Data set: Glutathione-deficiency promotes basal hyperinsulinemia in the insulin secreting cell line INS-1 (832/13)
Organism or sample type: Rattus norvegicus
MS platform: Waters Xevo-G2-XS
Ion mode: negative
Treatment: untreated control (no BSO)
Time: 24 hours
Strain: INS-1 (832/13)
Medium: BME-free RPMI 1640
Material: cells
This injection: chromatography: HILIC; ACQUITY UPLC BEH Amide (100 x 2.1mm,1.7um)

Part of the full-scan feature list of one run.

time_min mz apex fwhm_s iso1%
4.26 299.138 3.3e6 5 15
4.26 566.166 2.8e5 3 17
4.26 735.217 1.0e5 3 25
4.26 130.088 3.1e6 6 7
4.26 481.076 1.2e5 3 13
4.26 664.143 1.1e5 3 19
4.27 495.089 2.2e5 3 13
4.27 228.063 1.1e6 5 -
4.27 593.070 1.3e5 3 15
4.28 410.002 1.1e5 5 9
4.30 424.017 2.5e5 5 -
4.30 521.993 1.9e5 5 11
4.35 882.767 1.0e5 5 15
4.36 352.946 3.1e6 4 7
4.36 450.922 2.2e6 4 7
4.36 156.990 1.9e6 5 3
4.36 646.875 1.2e6 3 8
4.36 254.967 1.0e6 5 4
4.36 548.898 1.0e6 4 7
4.36 338.928 8.4e5 5 5
4.36 436.906 6.0e5 5 6
4.36 744.853 4.7e5 3 11
4.36 632.860 4.3e5 4 9
4.36 534.882 2.9e5 4 8
4.36 142.973 2.4e5 6 3
4.36 730.838 2.1e5 4 11
4.36 842.832 2.0e5 3 14
4.36 240.952 1.4e5 6 5
4.36 828.816 1.2e5 3 15
4.36 451.135 1.1e5 4 -
4.39 441.975 1.3e5 3 9
4.39 539.949 1.0e5 3 11
4.40 246.020 4.3e5 3 6
4.41 148.043 6.8e5 4 4
4.42 335.049 1.0e6 3 7
4.42 317.093 2.6e5 3 10
4.43 232.004 1.0e5 4 6
4.46 134.046 1.0e5 6 -
4.58 367.106 7.4e5 2 11
4.58 366.107 1.5e5 2 -
4.60 271.003 1.0e5 2 5
4.61 451.139 1.3e5 2 15
4.62 124.008 2.6e6 5 -
4.62 126.003 1.3e5 3 2
4.62 79.956 1.2e5 3 -
4.62 286.976 1.1e6 2 4
4.63 383.063 1.6e5 1 14
4.65 271.107 1.3e6 2 8
4.65 279.043 5.4e5 2 7
4.65 214.049 1.4e5 3 7
4.67 116.071 1.6e6 4 4
4.67 335.102 3.9e5 2 11
4.67 383.063 1.4e5 2 14
4.68 343.038 5.8e5 2 10
4.68 218.022 1.6e5 3 -
4.68 278.042 1.2e5 3 -
4.68 437.051 2.4e5 2 14
4.69 180.067 2.7e6 5 12
4.69 399.097 1.6e6 2 15
4.69 163.039 1.1e5 3 -
4.70 360.129 5.3e5 5 12
4.70 179.054 1.4e5 5 -
4.77 367.106 2.4e6 5 11
4.77 259.119 9.4e5 3 11
4.77 366.109 5.2e5 5 -
4.77 326.126 1.2e6 2 11
4.77 215.033 1.2e5 4 5
4.78 282.134 3.7e5 2 12
4.78 206.081 3.0e5 2 10
4.79 307.084 1.1e5 5 -
4.80 308.097 1.3e5 3 10
4.82 295.034 2.4e5 3 9
4.82 128.038 3.3e6 3 -
4.82 279.060 1.7e6 3 8
4.82 128.148 4.6e5 3 -
4.82 129.037 3.4e5 3 8
4.82 128.296 1.2e5 3 -
4.85 388.117 6.3e5 1 10
4.86 513.147 3.3e5 3 13
4.86 530.240 2.4e5 2 17
4.89 238.100 4.5e6 2 -
4.89 475.188 6.0e5 3 15
4.89 237.254 5.6e6 3 -
4.89 239.090 3.2e6 4 23
4.89 237.447 1.4e6 3 -
4.89 238.246 1.1e6 3 -
4.89 239.236 5.2e5 3 -
4.89 240.228 1.9e5 2 -
4.90 497.395 2.1e6 3 24
4.91 497.533 1.1e6 1 -
4.91 757.530 2.7e5 2 6
4.92 757.258 3.9e6 2 34
4.92 1017.339 3.7e6 2 49
4.92 497.685 7.1e5 2 -
4.92 498.791 6.6e5 2 -
4.92 498.686 5.3e5 2 17
4.92 498.504 4.4e5 2 -
4.92 1017.661 2.4e5 2 10
4.92 497.795 1.2e5 2 -
4.92 501.594 1.1e5 1 -
4.92 579.176 2.7e6 1 14
4.92 839.259 2.3e6 1 28
4.92 921.262 1.1e6 1 25
4.92 1099.343 7.3e5 1 35
4.92 1181.346 3.5e5 1 37
4.92 839.550 1.0e5 1 -
4.92 579.420 1.0e5 1 -
4.93 497.177 9.7e6 2 52
4.93 661.180 2.6e6 1 16
4.93 743.183 2.1e6 1 17
4.93 305.078 1.4e6 1 -
4.93 1003.266 5.2e5 1 27
4.93 661.439 1.0e5 1 -
4.93 319.095 8.3e6 2 12
4.93 483.102 2.9e6 2 11
4.93 401.098 1.7e6 2 9
4.93 907.194 5.5e5 1 -
4.93 319.422 1.9e5 2 -
4.93 483.324 1.2e5 2 -
4.93 990.199 1.0e5 1 -
4.94 565.105 2.9e6 2 12
4.94 647.107 1.9e6 2 15
4.94 565.344 1.2e5 2 -
4.94 729.112 1.4e6 2 15
4.94 811.116 1.2e6 2 18
4.94 893.121 9.2e5 2 20
4.94 975.125 4.2e5 2 23
4.95 1139.135 1.5e5 3 31
4.97 358.995 1.0e5 15 -
4.97 209.004 1.7e5 23 -
4.99 291.007 8.6e5 22 5
5.02 455.014 1.4e6 20 -
5.02 373.011 1.2e6 21 -
5.02 1135.004 1.1e5 20 -
5.05 456.015 1.1e5 20 -
5.07 701.024 3.1e6 18 10
5.07 619.018 2.8e6 19 10
5.07 537.018 2.5e6 19 8
5.07 783.028 1.6e6 18 13
5.07 687.006 4.2e5 17 12
5.07 605.003 3.7e5 17 11
5.07 523.000 2.6e5 16 8
5.07 769.011 2.3e5 17 17
5.07 851.014 1.7e5 18 17
5.07 933.019 1.6e5 17 19
5.07 440.997 1.4e5 14 -
5.07 1015.022 1.3e5 17 20
5.07 701.290 1.1e5 17 -
5.07 619.273 1.0e5 18 -
5.10 305.341 1.2e5 20 -
5.10 389.030 1.0e5 20 -
5.10 306.027 3.4e5 20 -
5.10 469.528 9.8e4 18 -
5.13 551.462 2.1e5 19 -
5.13 551.145 1.3e5 18 -
5.13 305.025 5.8e6 20 -
5.13 388.030 6.0e5 20 -
5.13 469.248 4.4e5 19 -
5.14 469.426 1.7e5 19 15
5.15 470.034 7.7e5 19 16
5.15 551.573 1.4e5 17 53
5.16 387.226 4.3e5 20 -
5.16 715.656 1.4e5 16 32
5.16 865.032 9.3e5 18 -
5.16 1029.037 5.8e5 17 -
5.17 947.037 8.4e5 17 18
5.17 1111.042 4.4e5 16 24
5.17 1193.044 3.3e5 16 -
5.18 797.044 7.0e6 16 -
5.18 633.037 1.2e7 19 -
5.18 715.042 1.1e7 18 -
5.18 551.034 1.1e7 19 -
5.18 469.031 8.6e6 19 -
5.18 387.028 8.3e6 20 -
5.18 633.292 6.9e5 17 -
5.18 715.311 6.0e5 17 -
5.18 551.270 6.0e5 18 -
5.18 387.386 1.7e5 20 -
5.19 1030.040 1.2e5 17 29
5.21 961.052 4.0e6 15 16
5.21 1043.053 2.5e6 14 19
5.21 1125.059 1.6e6 15 23
5.21 798.046 1.0e6 16 24
5.21 961.363 1.5e5 14 -
5.22 879.048 4.6e6 15 16
5.22 716.041 1.7e6 17 23
5.22 634.040 1.6e6 18 21
5.22 552.035 1.2e6 18 18
5.22 797.327 3.2e5 16 -
5.22 633.499 2.3e5 18 -
5.22 715.531 2.0e5 17 -
5.22 879.345 1.9e5 15 -
5.22 633.613 1.6e5 16 -
5.22 866.033 1.5e5 18 29
5.22 633.153 1.4e5 17 -
5.22 715.169 1.1e5 17 -
5.24 1149.019 3.4e5 19 24
5.25 1067.015 4.5e5 19 -
5.25 223.020 1.6e6 21 5
5.25 985.011 4.9e5 20 18
5.25 1053.001 1.4e5 20 -
5.26 903.007 5.0e5 20 16
5.26 821.004 4.3e5 20 14
5.26 739.000 3.9e5 4 13
5.26 970.995 1.5e5 21 20
5.27 141.016 2.4e6 24 3
5.27 656.996 2.7e5 4 11
5.27 888.990 1.6e5 3 17
5.27 574.992 1.5e5 4 10
5.27 806.987 1.4e5 4 15
5.27 724.983 1.2e5 4 15
5.31 127.001 1.9e5 7 -
5.41 237.090 4.5e5 6 8
5.49 259.090 1.0e6 3 7
5.49 200.053 1.4e5 4 6
5.49 241.013 9.3e4 2 6
5.50 118.049 4.4e5 3 3
5.54 245.044 1.7e6 3 5
5.56 286.061 2.2e6 4 7
5.56 196.028 1.8e5 4 5
5.56 124.005 1.0e5 4 3
5.58 367.062 1.4e5 3 10
5.59 172.035 1.5e5 3 11
5.63 195.052 2.0e6 3 4
5.67 216.100 1.6e5 3 8
5.68 346.162 2.5e5 4 12
5.74 368.062 1.0e5 3 10
5.75 166.017 1.8e6 3 4
5.75 595.112 7.0e5 3 14
5.75 287.063 6.4e5 3 -
5.75 286.231 3.6e5 3 15
5.75 288.059 3.2e5 3 5
5.75 286.376 1.0e5 1 -
5.78 193.063 1.2e5 3 6
5.84 313.114 2.6e6 7 12
5.84 145.063 3.4e6 6 10
5.84 127.051 1.5e6 3 -
5.84 265.083 4.9e5 2 10
5.84 128.036 3.4e5 3 4
5.84 237.090 3.1e5 3 8
5.84 109.040 1.4e5 3 5
5.89 272.086 9.8e4 5 8
5.91 185.057 1.2e5 2 -
5.91 299.096 1.0e5 3 9
5.93 322.112 1.4e5 3 10
5.93 154.060 1.5e5 8 6
5.95 358.123 1.0e5 2 13
5.98 190.071 1.2e5 4 6
5.98 122.071 2.1e5 3 6
6.01 423.166 1.9e5 3 13
6.01 313.113 1.2e5 2 11
6.02 272.086 1.0e5 2 8
6.02 361.139 1.0e5 3 10
6.03 242.082 3.0e6 3 10
6.03 316.116 2.1e6 3 8
6.03 302.102 3.1e5 3 8
6.03 428.108 1.7e5 3 9
6.03 256.096 1.7e5 3 7
6.03 171.006 1.2e5 3 3
6.05 280.105 2.1e6 4 8
6.05 160.062 7.4e5 4 4
6.06 343.114 1.4e5 3 10
6.15 237.090 1.3e5 5 8
6.16 179.054 3.3e5 3 5
6.17 378.150 9.8e4 3 15
6.20 214.049 2.7e6 4 7
6.20 451.086 4.9e5 3 8
6.29 590.239 1.4e5 3 -
6.29 568.205 1.1e5 3 -
6.30 416.144 1.3e5 3 -
6.30 591.247 1.2e5 3 12
6.30 389.125 9.3e4 2 -
6.31 413.170 3.1e5 3 -
6.31 145.061 2.0e5 8 -
6.31 412.165 1.6e5 3 -
6.31 353.149 1.6e5 3 2
6.31 217.082 1.6e5 8 7
6.33 266.087 4.5e5 3 8
6.36 288.091 4.5e5 1 9
6.37 315.080 3.0e5 3 12
6.38 128.034 2.0e6 3 4
6.38 102.055 8.2e5 3 3
6.38 147.048 3.2e5 3 9
6.38 146.168 3.2e5 3 -
6.38 146.271 9.8e4 2 -
6.39 445.157 7.2e5 3 15
6.39 308.102 2.1e6 2 10
6.39 188.058 5.8e5 2 5
6.39 264.110 2.4e5 2 8
6.39 170.046 2.1e5 2 6
6.40 307.116 2.7e6 3 -
6.40 187.073 1.2e6 3 -
6.40 180.087 1.4e5 3 6
6.40 563.257 1.1e5 2 20
6.40 399.107 1.8e5 2 12
6.40 545.214 9.7e4 3 19
6.41 174.040 1.9e5 3 5
6.42 231.063 4.9e5 2 7
6.45 257.077 1.2e5 2 10
6.46 294.082 2.0e5 3 9
6.46 261.071 4.5e5 2 7
6.47 88.039 2.4e5 3 3
6.47 287.049 2.0e5 3 7
6.47 531.240 1.3e5 2 17
6.47 132.030 2.1e6 4 4
6.50 562.091 4.3e5 3 17
6.50 243.061 1.3e5 2 9
6.51 387.046 1.5e5 2 14
6.54 133.014 7.9e5 5 3
6.54 115.002 2.2e5 5 4
6.54 308.992 1.2e5 2 11
6.56 376.102 1.9e6 5 9
6.57 256.060 1.3e5 3 7
6.61 352.996 1.5e5 2 8
6.69 308.099 1.2e6 4 9
6.69 290.086 1.5e5 4 10
6.69 146.045 1.1e5 5 5
6.81 132.029 1.0e5 3 -
6.87 294.082 4.0e5 3 9
6.88 346.056 4.2e5 3 9
6.94 463.174 1.8e5 2 15
6.97 440.130 1.5e6 2 18
6.97 424.048 9.8e4 1 13
6.97 494.028 1.1e5 2 9
6.98 174.935 2.7e5 3 4
7.00 96.961 2.0e6 4 -
7.00 558.065 5.0e5 2 12
7.00 194.927 4.5e5 3 1
7.00 638.021 1.7e5 2 13
7.00 98.956 1.6e5 3 0
7.00 540.054 1.3e6 3 14
7.01 661.091 2.1e5 3 19
7.01 563.123 3.2e5 3 18
7.02 282.030 1.8e5 2 7
7.04 302.534 3.5e5 3 4
7.04 606.444 1.8e5 3 -
7.05 606.323 9.8e5 3 -
7.05 607.538 1.2e5 3 -
7.05 402.996 1.0e6 3 7
7.05 300.039 8.6e5 3 7
7.05 684.052 4.4e5 3 15
7.05 606.640 2.6e5 3 -
7.05 628.058 2.2e5 3 12
7.05 607.655 1.3e5 3 -
7.05 607.812 1.0e5 3 -
7.05 503.117 9.7e4 2 15
7.06 606.079 5.0e6 6 54
7.07 238.891 1.6e6 2 -
7.07 480.962 9.4e4 2 13
7.09 420.995 2.1e6 3 8
7.09 323.027 1.9e6 4 8
7.09 421.201 9.9e4 2 7
7.10 647.063 1.1e6 3 13
7.11 291.084 2.4e5 2 -
7.12 428.025 1.4e5 2 10
7.13 238.891 2.2e6 10 -
7.13 585.075 4.5e5 2 11
7.15 414.846 3.1e6 3 -
7.15 78.959 1.3e6 7 -
7.15 194.946 2.8e5 7 0
7.15 634.746 2.1e5 2 7
7.15 415.051 1.9e5 3 -
7.15 415.844 1.2e5 3 -
7.15 158.924 5.8e5 5 0
7.15 334.880 4.5e5 4 -
7.15 298.859 4.4e5 3 -
7.15 280.849 3.1e5 3 -
7.15 416.846 1.4e5 3 2
7.15 554.779 1.1e5 3 7
7.15 652.757 9.5e4 3 7
7.16 176.936 2.5e6 5 0
7.16 316.870 5.9e5 4 -
7.16 278.951 2.8e5 4 -
7.16 96.966 4.9e5 9 -
7.17 600.310 4.0e5 3 22
7.17 236.901 3.6e5 7 -
7.18 260.939 1.7e5 3 -
7.19 613.138 5.8e5 3 16
7.19 401.013 2.3e5 3 10
7.19 256.903 1.4e5 2 -
7.19 322.045 1.2e5 3 -
7.20 291.084 2.0e5 5 8
7.23 308.097 1.7e5 2 10
7.24 467.091 1.2e5 2 14
7.25 566.123 6.6e5 3 16
7.25 402.995 5.4e5 3 7
7.26 565.047 5.8e5 5 -
7.30 548.111 2.1e5 3 18
7.30 140.011 1.4e5 3 5
7.32 604.058 2.5e5 5 15
7.32 303.082 2.1e5 2 9
7.34 351.102 1.5e5 2 11
7.39 322.045 1.2e5 3 -
7.39 399.923 1.1e5 3 5
7.41 606.074 1.6e5 9 15
7.41 588.075 2.9e5 2 13
7.41 408.010 1.5e5 3 10
7.41 426.335 1.2e5 1 -
7.41 572.077 1.1e5 2 15
7.42 426.025 4.2e6 3 21
